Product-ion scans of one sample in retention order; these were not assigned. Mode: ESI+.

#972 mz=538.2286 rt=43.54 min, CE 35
144.0189; 25 | 147.8177; 27 | 147.8199; 24 | 184.9868; 29 | 212.8591; 27 | 334.8516; 61 | 364.8939; 25 | 381.0379; 93 | 403.4765; 32 | 408.9435; 26 | 409.2638; 100 | 421.3471; 26 | 442.1021; 31 | 525.7822; 26

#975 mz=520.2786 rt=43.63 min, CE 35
425.1834; 6 | 467.2303; 100

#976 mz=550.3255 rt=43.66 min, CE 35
381.0537; 4 | 381.0632; 4 | 389.2145; 4 | 455.2319; 10 | 497.2767; 100 | 502.2924; 5 | 509.9612; 5 | 526.2116; 13

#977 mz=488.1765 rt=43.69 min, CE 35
158.1579; 5 | 158.1646; 4 | 244.0996; 6 | 268.0170; 6 | 268.0537; 5 | 268.0947; 4 | 269.3182; 5 | 289.0918; 28 | 307.1028; 100 | 315.7314; 7 | 381.0417; 13 | 409.2682; 18 | 450.9842; 5 | 480.4241; 5

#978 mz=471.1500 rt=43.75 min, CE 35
123.8302; 28 | 188.9865; 17 | 208.9520; 15 | 223.1621; 17 | 288.9972; 16 | 289.0536; 100 | 351.2373; 17 | 372.7589; 17 | 377.0424; 29 | 396.9627; 16 | 409.2679; 50 | 427.1941; 43 | 435.8245; 17 | 454.1105; 28

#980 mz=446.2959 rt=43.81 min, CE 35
341.2168; 5 | 429.2687; 100 | 430.2727; 20

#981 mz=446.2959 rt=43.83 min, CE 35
147.1013; 12 | 177.1119; 11 | 191.1276; 8 | 221.1380; 7 | 235.1538; 5 | 265.1643; 9 | 279.1801; 4 | 309.1902; 8 | 323.2064; 5 | 341.2166; 14 | 385.2430; 7 | 429.2691; 100 | 430.2728; 34

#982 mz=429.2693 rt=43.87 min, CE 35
236.0412; 45 | 244.7880; 45 | 251.1829; 54 | 266.8804; 49 | 266.9066; 58 | 315.7134; 94 | 339.8057; 47 | 341.2130; 100 | 385.2433; 100 | 386.4740; 57 | 405.8070; 59 | 416.9541; 49 | 417.0926; 64 | 424.0928; 69

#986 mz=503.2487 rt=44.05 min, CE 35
291.1016; 7 | 311.1282; 35 | 323.0106; 5 | 323.1280; 100 | 323.1848; 5 | 341.1394; 32 | 381.0428; 10 | 384.9754; 8 | 416.6826; 5 | 460.4128; 8 | 460.4393; 5 | 461.5160; 6 | 480.3259; 5 | 480.4684; 11

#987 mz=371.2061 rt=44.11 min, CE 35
128.0121; 63 | 147.0102; 54 | 147.0240; 61 | 235.7662; 63 | 246.2738; 76 | 249.0645; 66 | 249.1134; 58 | 259.0722; 100

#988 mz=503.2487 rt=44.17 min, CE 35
325.2224; 100

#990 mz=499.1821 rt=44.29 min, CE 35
162.1800; 24 | 200.9164; 25 | 200.9402; 26 | 315.7181; 34 | 334.8465; 27 | 334.8687; 29 | 362.8383; 27 | 367.1386; 100 | 381.0363; 28 | 381.0599; 34 | 409.2699; 56 | 421.1497; 90 | 455.1903; 49 | 481.1501; 36

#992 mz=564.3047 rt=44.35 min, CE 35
198.9442; 5 | 334.8578; 13 | 356.7187; 7 | 381.0446; 12 | 396.2213; 5 | 409.2716; 14 | 493.2505; 6 | 502.2884; 11 | 510.7444; 6 | 511.2566; 100 | 514.0461; 6 | 526.2028; 27 | 552.5131; 15 | 552.7205; 5

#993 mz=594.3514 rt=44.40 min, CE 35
191.0733; 8 | 235.0989; 8 | 279.1249; 6 | 323.1528; 5 | 409.2701; 6 | 499.2573; 11 | 526.2111; 4 | 541.3035; 100 | 552.5160; 5 | 581.5863; 16

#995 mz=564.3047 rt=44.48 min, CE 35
235.1002; 5 | 249.0793; 5 | 293.1057; 5 | 337.1317; 5 | 379.1797; 5 | 511.2584; 100 | 512.2610; 44

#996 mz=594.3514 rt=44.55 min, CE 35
191.0736; 20 | 235.1000; 24 | 279.1263; 16 | 323.1526; 10 | 367.1789; 10 | 499.2591; 11 | 541.3053; 100 | 542.3080; 47 | 543.3085; 11

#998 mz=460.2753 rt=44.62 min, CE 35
147.1013; 29 | 191.0912; 24 | 191.1275; 29 | 235.1172; 33 | 235.1539; 14 | 279.1433; 31 | 295.1748; 16 | 323.1694; 29 | 323.2055; 16 | 341.2162; 21 | 397.2425; 66 | 398.2464; 30 | 443.2480; 100 | 444.2513; 42

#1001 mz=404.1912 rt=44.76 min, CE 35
101.8537; 29 | 112.0899; 44 | 121.0796; 29 | 124.8711; 54 | 126.9201; 34 | 150.0379; 50 | 170.0067; 29 | 215.1488; 31 | 255.1919; 46 | 315.1407; 32 | 321.8226; 63 | 381.0347; 100 | 393.8201; 43 | 397.3753; 33

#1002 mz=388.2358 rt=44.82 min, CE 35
101.9340; 35 | 113.9396; 26 | 129.8939; 28 | 136.0563; 33 | 199.0397; 34 | 200.8865; 28 | 200.9524; 44 | 221.8857; 33 | 334.8465; 82 | 361.7545; 36 | 371.0813; 31 | 371.1702; 100 | 381.0322; 73 | 386.1089; 26

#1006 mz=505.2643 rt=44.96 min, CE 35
133.0931; 82 | 133.1556; 43 | 137.1195; 45 | 160.0894; 46 | 161.9990; 39 | 162.0118; 43 | 228.0826; 56 | 247.3130; 52 | 261.7883; 44 | 373.2214; 100 | 439.0908; 47 | 439.2672; 43 | 501.8525; 42 | 502.2972; 93

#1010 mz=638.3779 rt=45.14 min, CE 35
235.1003; 6 | 323.1518; 5 | 367.1770; 5 | 381.0441; 4 | 409.2636; 6 | 442.0048; 6 | 526.1943; 18 | 543.2808; 11 | 585.3294; 100

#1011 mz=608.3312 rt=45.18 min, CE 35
188.8640; 14 | 188.8871; 14 | 211.2145; 12 | 229.2444; 13 | 235.0991; 37 | 315.7192; 27 | 364.0223; 13 | 381.0413; 35 | 442.0083; 41 | 502.2766; 30 | 526.2073; 22 | 552.5047; 45 | 555.2860; 35 | 581.5861; 100

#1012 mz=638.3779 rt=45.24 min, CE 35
279.1261; 5 | 323.1531; 5 | 368.1830; 4 | 526.1952; 11 | 544.2856; 11 | 552.5026; 7 | 585.3321; 27 | 586.3340; 100 | 621.2559; 7

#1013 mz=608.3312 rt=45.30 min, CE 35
205.0035; 15 | 229.9617; 12 | 334.8712; 27 | 397.0712; 13 | 425.0229; 29 | 526.2202; 80 | 552.4988; 13 | 556.2881; 100 | 568.9563; 15 | 572.1341; 14 | 572.3721; 12 | 581.7242; 14 | 591.2791; 48 | 599.9003; 20

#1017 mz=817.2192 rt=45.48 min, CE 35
242.1147; 46 | 263.9916; 45 | 381.0634; 59 | 490.4717; 54 | 513.8945; 57 | 526.1938; 100 | 527.0374; 47 | 575.4805; 46 | 639.4411; 62 | 657.3337; 45 | 690.6552; 99 | 777.9459; 51 | 778.0445; 44 | 789.3094; 53

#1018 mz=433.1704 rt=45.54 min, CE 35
271.0601; 5 | 397.2248; 8 | 398.2277; 100

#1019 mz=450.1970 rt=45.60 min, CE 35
122.8304; 48 | 141.0309; 38 | 173.1188; 38 | 196.1900; 38 | 196.2471; 37 | 267.7492; 49 | 268.7628; 52 | 297.0706; 38 | 381.0589; 85 | 394.6664; 88 | 400.7075; 46 | 409.2836; 100 | 411.4141; 32 | 442.0262; 92

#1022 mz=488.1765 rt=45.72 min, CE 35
191.1116; 32 | 191.1273; 43 | 279.1440; 61 | 315.7335; 54 | 323.1694; 100 | 381.0604; 70 | 385.2418; 67 | 394.6665; 40 | 409.2168; 37 | 409.2869; 79 | 409.5012; 35 | 441.2691; 66 | 442.0249; 87 | 471.7876; 34

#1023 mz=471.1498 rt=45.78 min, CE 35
134.8750; 23 | 151.0066; 15 | 158.0489; 13 | 161.1413; 23 | 205.1227; 28 | 223.1331; 100 | 271.1310; 15 | 315.7293; 20 | 356.4239; 15 | 409.4545; 17 | 442.0249; 34 | 449.8365; 13 | 459.1615; 14 | 465.0037; 14

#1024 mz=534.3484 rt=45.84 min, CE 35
177.1119; 9 | 191.1275; 6 | 221.1379; 7 | 265.1644; 11 | 279.1800; 5 | 309.1903; 15 | 323.2060; 7 | 353.2165; 12 | 385.2425; 6 | 397.2424; 6 | 429.2693; 13 | 473.2955; 8 | 517.3217; 100 | 518.3247; 12

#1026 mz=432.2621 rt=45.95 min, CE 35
127.8749; 63 | 172.2234; 65 | 190.9360; 41 | 198.1715; 40 | 201.2501; 46 | 201.2566; 67 | 309.0818; 43 | 315.7326; 61 | 334.8642; 82 | 381.0495; 100 | 411.7533; 44 | 414.6698; 43 | 414.7503; 79 | 425.0229; 60

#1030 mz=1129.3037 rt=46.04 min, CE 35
334.8559; 35 | 381.0411; 34 | 390.1201; 12 | 409.2610; 46 | 448.1961; 12 | 526.1951; 100 | 534.0400; 15 | 552.2339; 11 | 552.5010; 51 | 649.5067; 14 | 736.5385; 19 | 886.7140; 17 | 886.8862; 13 | 887.4239; 15

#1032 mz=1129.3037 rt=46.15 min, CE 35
309.1985; 28 | 381.0497; 88 | 394.6632; 54 | 409.2774; 74 | 423.2759; 23 | 442.0132; 88 | 526.2085; 100 | 552.5197; 97 | 581.0631; 24 | 613.6416; 22 | 690.6439; 71 | 711.5159; 48 | 1037.8798; 26 | 1104.2499; 26

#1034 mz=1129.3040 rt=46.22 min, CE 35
431.6878; 25 | 502.2935; 42 | 507.9018; 29 | 507.9578; 35 | 526.2280; 100 | 552.5248; 44 | 564.0164; 26 | 614.1707; 28 | 826.1380; 23 | 850.0201; 82 | 884.3058; 22 | 995.0925; 33 | 1004.5633; 61 | 1111.4695; 28

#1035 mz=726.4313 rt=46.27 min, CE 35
235.0996; 53 | 279.1266; 23 | 301.0706; 31 | 315.7392; 9 | 423.4893; 9 | 427.2104; 8 | 442.0121; 16 | 509.0830; 13 | 526.2065; 27 | 581.6297; 16 | 598.9625; 8 | 631.3427; 15 | 673.3840; 100 | 690.6522; 34

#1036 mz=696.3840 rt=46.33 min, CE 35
210.7915; 17 | 210.8452; 14 | 214.0866; 15 | 334.8553; 28 | 465.2490; 17 | 490.9276; 14 | 526.1979; 97 | 526.2571; 14 | 552.4465; 14 | 552.5104; 71 | 581.5831; 100 | 613.6808; 16 | 643.3350; 49 | 659.3130; 16

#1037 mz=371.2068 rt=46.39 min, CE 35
98.0603; 34 | 110.1169; 67 | 133.0743; 34 | 133.0858; 97 | 184.1773; 73 | 205.9333; 38 | 205.9638; 50 | 209.1169; 67 | 225.9758; 43 | 226.0059; 34 | 315.7317; 57 | 333.7188; 79 | 334.2187; 100 | 353.1900; 57

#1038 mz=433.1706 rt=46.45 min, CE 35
109.8549; 6 | 118.8416; 10 | 168.9619; 6 | 185.8354; 7 | 218.0872; 5 | 242.9963; 5 | 254.8996; 6 | 264.9270; 7 | 271.0603; 100 | 271.7251; 6 | 272.7617; 8 | 334.8683; 15 | 362.9810; 6 | 412.1102; 8

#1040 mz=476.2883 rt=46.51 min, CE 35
191.0732; 6 | 235.0995; 6 | 279.1252; 7 | 323.1509; 5 | 323.2056; 4 | 399.2049; 5 | 441.2511; 100

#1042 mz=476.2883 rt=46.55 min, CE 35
191.0733; 8 | 223.0996; 6 | 235.0996; 21 | 279.1256; 15 | 311.1519; 5 | 323.1519; 6 | 323.2062; 5 | 399.2046; 5 | 441.2512; 100 | 442.2537; 54 | 443.2532; 11

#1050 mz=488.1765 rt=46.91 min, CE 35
126.1035; 30 | 126.1184; 31 | 135.8589; 34 | 177.0277; 30 | 206.9709; 28 | 307.1026; 100 | 334.7298; 25 | 334.8686; 70 | 341.9664; 28 | 342.0690; 34 | 409.2820; 80 | 464.7254; 29 | 464.8052; 32 | 471.9484; 26

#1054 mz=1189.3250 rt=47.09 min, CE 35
403.7538; 14 | 403.8116; 15 | 502.2961; 36 | 502.5179; 17 | 525.7666; 12 | 526.2052; 81 | 552.5169; 38 | 581.6018; 100 | 629.4474; 18 | 633.9228; 14 | 1004.5798; 31 | 1117.6870; 13 | 1117.9966; 12 | 1127.5884; 23

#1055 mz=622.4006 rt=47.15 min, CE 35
397.2415; 4 | 526.2032; 4 | 605.3737; 100 | 606.3766; 67

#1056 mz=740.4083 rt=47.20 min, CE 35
202.9884; 15 | 219.1110; 18 | 251.1451; 19 | 315.7266; 24 | 334.8568; 29 | 343.0948; 18 | 394.6544; 26 | 442.0104; 37 | 526.2015; 100 | 552.2889; 15 | 552.5081; 24 | 581.5873; 98 | 659.8212; 18 | 690.6338; 56

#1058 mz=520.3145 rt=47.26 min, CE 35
191.0729; 8 | 235.0992; 9 | 279.1256; 13 | 323.1516; 14 | 367.1777; 13 | 367.2315; 9 | 409.2778; 7 | 442.0183; 8 | 443.2321; 6 | 485.2772; 100 | 486.2775; 6

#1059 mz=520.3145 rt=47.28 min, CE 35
191.0732; 24 | 223.0995; 4 | 235.0995; 45 | 236.1041; 4 | 267.1257; 5 | 279.1256; 26 | 311.1519; 5 | 323.1518; 16 | 365.1987; 4 | 367.1782; 10 | 367.2325; 8 | 485.2773; 100 | 486.2802; 45 | 487.2802; 11

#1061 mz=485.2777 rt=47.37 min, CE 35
147.0480; 52 | 191.0737; 81 | 200.1251; 29 | 235.1001; 91 | 263.1160; 46 | 267.9392; 32 | 277.1486; 53 | 279.1264; 100 | 315.7371; 42 | 334.8702; 71 | 340.9231; 30 | 367.1794; 29 | 409.2844; 85 | 442.0263; 85

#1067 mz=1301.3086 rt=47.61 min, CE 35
409.2738; 76 | 436.8787; 40 | 502.2926; 41 | 526.2057; 100 | 526.2641; 42 | 526.3314; 36 | 526.3597; 36 | 552.5156; 55 | 581.5881; 91 | 649.9207; 35 | 650.1957; 37 | 656.0976; 41 | 769.8353; 35 | 1152.6787; 36

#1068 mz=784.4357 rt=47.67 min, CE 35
334.8628; 13 | 409.2754; 16 | 484.9470; 8 | 502.2849; 12 | 517.7379; 11 | 526.1903; 13 | 526.2277; 9 | 535.2643; 39 | 536.2670; 100 | 552.5170; 25 | 581.5706; 11 | 581.6235; 16 | 652.1627; 54 | 690.6422; 19

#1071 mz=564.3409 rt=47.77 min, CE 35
315.7171; 11 | 340.3526; 5 | 347.1498; 6 | 347.1788; 7 | 348.6501; 9 | 348.6908; 5 | 450.4218; 7 | 450.6526; 5 | 474.7923; 6 | 526.1817; 21 | 526.2258; 6 | 529.3030; 100 | 529.4202; 5 | 552.5065; 22

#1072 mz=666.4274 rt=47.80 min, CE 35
526.1973; 10 | 561.3512; 5 | 605.3782; 4 | 649.4023; 100

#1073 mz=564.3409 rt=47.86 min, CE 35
191.0732; 55 | 191.1275; 6 | 235.0995; 63 | 236.1042; 5 | 271.0599; 30 | 279.1256; 24 | 323.1517; 14 | 365.1983; 5 | 367.1779; 16 | 411.2582; 7 | 433.1122; 14 | 529.3033; 100 | 530.3062; 34 | 531.3057; 13

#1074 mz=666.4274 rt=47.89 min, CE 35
271.0604; 8 | 397.2437; 4 | 535.1093; 6 | 552.5019; 5 | 649.1402; 11 | 649.4026; 100 | 650.0035; 6

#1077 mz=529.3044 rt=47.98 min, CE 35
184.9928; 19 | 191.0739; 100 | 272.8272; 21 | 277.1476; 50 | 279.1262; 50 | 315.7225; 48 | 323.1527; 31 | 340.0723; 19 | 352.8296; 22 | 409.2662; 49 | 429.4934; 20 | 480.3387; 19 | 506.2962; 28 | 526.1960; 77

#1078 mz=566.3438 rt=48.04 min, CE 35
272.0606; 11 | 319.3679; 12 | 334.8444; 11 | 336.9078; 7 | 382.7982; 7 | 389.1422; 7 | 434.1177; 25 | 473.9618; 8 | 500.7780; 8 | 502.2767; 13 | 526.1923; 51 | 530.3094; 30 | 531.3079; 100 | 552.5007; 26

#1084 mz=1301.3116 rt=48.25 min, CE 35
356.3550; 20 | 526.1170; 16 | 526.2014; 100 | 613.6774; 17 | 650.2463; 17 | 690.6257; 55 | 1028.6636; 19 | 1079.6138; 18 | 1128.4760; 19 | 1129.2544; 22 | 1165.0807; 14 | 1165.5615; 15 | 1226.4125; 18 | 1286.4836; 15

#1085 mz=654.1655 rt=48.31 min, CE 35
240.8365; 43 | 276.2505; 55 | 282.8594; 42 | 334.8570; 94 | 356.3321; 39 | 409.2662; 88 | 415.4865; 38 | 424.0016; 45 | 425.1696; 42 | 432.1174; 44 | 519.7822; 42 | 522.1232; 100 | 525.8793; 36 | 526.1754; 38

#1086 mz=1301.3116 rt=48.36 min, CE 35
409.2589; 46 | 409.3435; 18 | 502.2703; 43 | 526.1901; 100 | 526.2425; 21 | 527.4908; 17 | 552.4951; 55 | 649.7892; 19 | 665.2883; 20 | 690.6146; 80 | 715.5660; 22 | 735.8367; 17 | 849.9838; 52 | 976.1058; 17

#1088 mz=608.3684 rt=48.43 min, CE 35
226.9258; 27 | 234.1676; 31 | 263.0975; 39 | 263.1143; 27 | 345.6986; 34 | 409.2604; 77 | 424.9953; 31 | 438.3483; 27 | 438.4953; 28 | 535.6422; 26 | 535.7148; 25 | 535.8855; 26 | 573.3293; 100 | 573.5793; 28

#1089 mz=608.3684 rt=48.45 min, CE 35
235.1002; 5 | 279.1253; 6 | 367.1794; 5 | 368.1805; 7 | 412.2068; 4 | 526.2034; 4 | 552.4978; 6 | 573.3290; 7 | 574.3325; 100

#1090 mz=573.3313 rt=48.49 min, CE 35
161.2004; 32 | 177.1953; 31 | 218.9747; 35 | 303.9841; 55 | 333.7867; 28 | 392.2584; 33 | 392.3622; 52 | 409.2779; 100 | 425.0258; 63 | 460.4258; 42 | 502.3017; 67 | 538.0794; 59 | 544.2283; 31 | 552.5259; 90

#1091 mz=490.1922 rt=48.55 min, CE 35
176.0843; 19 | 207.1019; 100 | 247.0551; 11 | 356.1209; 29 | 409.1139; 12 | 409.2721; 30 | 410.6529; 9 | 410.6927; 13 | 425.0055; 12 | 466.2133; 9 | 471.4360; 10 | 471.8129; 11 | 473.2943; 39 | 475.9441; 13

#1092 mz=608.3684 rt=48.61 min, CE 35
191.0103; 5 | 191.0728; 7 | 206.9956; 4 | 207.0421; 4 | 315.7178; 7 | 331.0609; 4 | 409.2598; 8 | 526.1905; 33 | 552.4335; 5 | 552.5009; 21 | 557.9851; 8 | 569.4313; 7 | 575.3350; 100 | 581.4756; 5

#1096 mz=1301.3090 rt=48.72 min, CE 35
394.9677; 12 | 409.2591; 38 | 447.3199; 17 | 526.1889; 100 | 537.6830; 13 | 593.8086; 23 | 649.7559; 13 | 689.5603; 18 | 736.2526; 15 | 849.9806; 34 | 1004.1427; 18 | 1004.5508; 30 | 1104.3428; 14 | 1180.3068; 19

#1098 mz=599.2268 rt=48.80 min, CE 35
253.1205; 13 | 271.1311; 6 | 417.1683; 31 | 435.1785; 100 | 436.1823; 5 | 453.1895; 15 | 455.1346; 7

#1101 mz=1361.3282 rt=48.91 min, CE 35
502.2866; 62 | 526.1390; 24 | 526.1864; 33 | 526.9956; 27 | 581.9437; 28 | 613.8144; 24 | 651.3337; 28 | 690.1656; 28 | 690.6369; 100 | 850.0043; 77 | 954.1724; 25 | 954.6789; 35 | 1112.4006; 24 | 1113.1274; 26

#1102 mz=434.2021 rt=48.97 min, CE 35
148.8196; 27 | 155.1611; 31 | 217.8368; 47 | 253.0927; 26 | 253.1046; 27 | 263.1076; 31 | 271.0560; 47 | 272.0634; 100 | 309.9839; 32 | 334.8604; 58 | 370.2608; 38 | 409.2851; 58 | 409.4406; 27 | 416.1257; 42

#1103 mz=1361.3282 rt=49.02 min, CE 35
409.2830; 77 | 425.0233; 65 | 432.2339; 25 | 432.3948; 28 | 460.4411; 60 | 460.6880; 34 | 526.2161; 81 | 603.1425; 30 | 685.7010; 37 | 690.6501; 100 | 849.6786; 26 | 849.8431; 33 | 850.0316; 99 | 999.3215; 24

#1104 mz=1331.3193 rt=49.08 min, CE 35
409.2753; 37 | 444.7797; 16 | 455.7487; 16 | 502.2879; 35 | 526.2074; 100 | 574.5118; 30 | 623.3929; 15 | 690.6457; 61 | 753.5632; 17 | 753.7053; 18 | 927.2465; 18 | 927.5912; 23 | 987.4605; 18 | 1064.0643; 28

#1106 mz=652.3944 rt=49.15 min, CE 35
179.1585; 8 | 271.0588; 17 | 272.0625; 22 | 280.2062; 9 | 280.2411; 8 | 374.3956; 7 | 480.1339; 7 | 502.2862; 25 | 519.1117; 19 | 520.1155; 100 | 526.2046; 61 | 567.5095; 7 | 581.2954; 8 | 613.9009; 28

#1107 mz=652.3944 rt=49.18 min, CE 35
235.1003; 9 | 271.0604; 25 | 272.0640; 23 | 279.1263; 13 | 323.1527; 10 | 367.1787; 14 | 411.2053; 13 | 499.3119; 7 | 519.1147; 17 | 520.1179; 71 | 521.1200; 15 | 566.1593; 7 | 617.3584; 100 | 618.3620; 31

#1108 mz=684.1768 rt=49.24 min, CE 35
184.0262; 20 | 285.1211; 12 | 308.8218; 12 | 373.8128; 9 | 374.0357; 10 | 374.0988; 16 | 409.2678; 26 | 438.5387; 13 | 508.1458; 14 | 508.2986; 10 | 526.2000; 100 | 551.9098; 11 | 552.1376; 23 | 552.3711; 10

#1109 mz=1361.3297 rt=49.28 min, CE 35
409.2682; 37 | 502.2828; 42 | 526.2025; 100 | 552.4249; 15 | 580.9608; 15 | 613.9012; 59 | 690.6374; 78 | 690.8052; 15 | 727.5977; 17 | 850.0043; 35 | 1053.8201; 18 | 1112.4169; 28 | 1312.0638; 15 | 1312.4717; 27

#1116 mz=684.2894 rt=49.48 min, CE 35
290.8073; 6 | 334.8644; 11 | 468.2131; 23 | 494.1926; 15 | 511.9927; 5 | 512.2072; 7 | 525.2123; 16 | 526.2161; 40 | 552.1306; 16 | 613.9096; 13 | 634.2477; 15 | 648.2651; 11 | 650.0233; 26 | 652.2642; 100

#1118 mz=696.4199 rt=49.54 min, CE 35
187.1999; 29 | 218.2708; 30 | 236.0882; 36 | 423.3006; 48 | 423.5082; 44 | 592.3840; 30 | 592.4528; 30 | 592.6093; 45 | 592.7541; 32 | 613.9129; 71 | 616.8292; 33 | 616.9126; 33 | 617.1017; 32 | 661.3792; 100

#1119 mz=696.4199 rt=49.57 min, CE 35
235.0996; 16 | 279.1260; 18 | 323.1521; 14 | 367.1783; 20 | 368.1814; 6 | 411.2048; 18 | 412.2071; 7 | 455.2306; 8 | 455.2846; 7 | 499.3119; 5 | 543.3391; 10 | 661.3832; 100 | 662.3860; 61 | 663.3864; 31

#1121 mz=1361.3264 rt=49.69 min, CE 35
364.1402; 21 | 468.2686; 37 | 502.3076; 49 | 526.2303; 100 | 552.3019; 17 | 552.4887; 26 | 555.8149; 34 | 609.4172; 17 | 609.6196; 18 | 609.7609; 22 | 650.5028; 20 | 676.9823; 18 | 703.7802; 18 | 850.0483; 63

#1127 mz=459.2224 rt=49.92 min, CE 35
122.9188; 40 | 122.9216; 38 | 122.9248; 38 | 128.1630; 41 | 140.0258; 59 | 162.0524; 42 | 162.0787; 47 | 201.9205; 41 | 203.1573; 46 | 211.1684; 98 | 372.7553; 34 | 389.8829; 38 | 409.2964; 100 | 413.8692; 83

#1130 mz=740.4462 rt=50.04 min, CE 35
394.6584; 7 | 409.2724; 7 | 411.2032; 13 | 448.9125; 6 | 455.2316; 8 | 499.2621; 7 | 502.2850; 9 | 522.1211; 10 | 526.2029; 18 | 587.3615; 11 | 650.0173; 33 | 690.6413; 17 | 705.4083; 100 | 725.4965; 7

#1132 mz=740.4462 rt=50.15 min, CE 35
235.1101; 16 | 278.3133; 19 | 315.7331; 35 | 329.2723; 19 | 345.2479; 22 | 372.2687; 16 | 409.2839; 29 | 480.9017; 21 | 509.5107; 27 | 526.2180; 69 | 630.8509; 16 | 650.0312; 100 | 677.8486; 28 | 706.4017; 31

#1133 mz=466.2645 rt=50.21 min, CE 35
115.1221; 32 | 127.9005; 31 | 131.0824; 33 | 175.1170; 43 | 224.7727; 42 | 272.2086; 38 | 320.9841; 43 | 334.7511; 32 | 334.8654; 65 | 356.8179; 37 | 409.2815; 100 | 431.3746; 32 | 431.4396; 37 | 436.8299; 42

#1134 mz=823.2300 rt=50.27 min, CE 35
271.0601; 29 | 315.7440; 7 | 409.2946; 8 | 502.3137; 8 | 519.1144; 100 | 526.2328; 20 | 557.1788; 5 | 575.1782; 7 | 690.6880; 9

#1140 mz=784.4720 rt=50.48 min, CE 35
221.0064; 29 | 235.1001; 37 | 265.1390; 17 | 315.7188; 33 | 319.2805; 18 | 409.2667; 54 | 474.3475; 17 | 526.1973; 100 | 568.1550; 19 | 633.8551; 17 | 662.7876; 20 | 672.1890; 20 | 727.8275; 19 | 749.4299; 35

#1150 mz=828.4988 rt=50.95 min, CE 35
238.2692; 26 | 271.2135; 23 | 318.1091; 24 | 334.8564; 54 | 409.2657; 55 | 458.2360; 24 | 479.6940; 25 | 502.2809; 46 | 526.1999; 61 | 733.8964; 25 | 736.6756; 100 | 749.7866; 26 | 750.2174; 26 | 796.5464; 34

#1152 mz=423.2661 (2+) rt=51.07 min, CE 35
106.7511; 35 | 128.2679; 33 | 147.9724; 41 | 166.2366; 49 | 186.7992; 49 | 191.7393; 45 | 315.7227; 54 | 334.8601; 62 | 376.1227; 39 | 409.2663; 95 | 502.2806; 100 | 526.2112; 85 | 581.6234; 43 | 846.3460; 55

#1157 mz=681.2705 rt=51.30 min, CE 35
286.0475; 7 | 301.0712; 75 | 463.1254; 10 | 505.1365; 6 | 526.2090; 8 | 549.1254; 100 | 595.1689; 15

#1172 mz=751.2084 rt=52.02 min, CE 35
271.0597; 28 | 433.1084; 7 | 502.2955; 6 | 519.1127; 100 | 520.1154; 12 | 526.1964; 4 | 526.2268; 5

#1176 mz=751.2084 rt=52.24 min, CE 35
271.0600; 68 | 272.0635; 10 | 433.1137; 10 | 519.1141; 100 | 520.1179; 18 | 751.2105; 53

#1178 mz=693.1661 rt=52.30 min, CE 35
271.0605; 100 | 334.8659; 6 | 450.9840; 5 | 519.1134; 23 | 607.1691; 10

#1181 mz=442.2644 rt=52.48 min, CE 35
120.9417; 56 | 133.0944; 54 | 133.1082; 57 | 156.0573; 59 | 188.9426; 51 | 219.8595; 100 | 275.3347; 63 | 300.6921; 88 | 307.3011; 68 | 314.1982; 54 | 330.0470; 91 | 356.4192; 56 | 389.8103; 89 | 415.3875; 77

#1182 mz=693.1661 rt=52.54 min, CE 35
221.0121; 33 | 269.2420; 26 | 332.9521; 28 | 337.9614; 26 | 409.2561; 43 | 438.0557; 56 | 468.0561; 25 | 468.1638; 32 | 502.8110; 26 | 526.1770; 100 | 584.7723; 28 | 610.0430; 26 | 649.5870; 27 | 650.0436; 44

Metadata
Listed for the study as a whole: Petroselinum crispum, blank sample
Instrument: LTQ-FT (Thermo Fisher Scientific)
Run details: organism: Petroselinum crispum; cultivar: Paramount; treatment: greenhouse grown, 15N labeled; tissue: shoot
Project: LC-MS analysis of parsley
Accession: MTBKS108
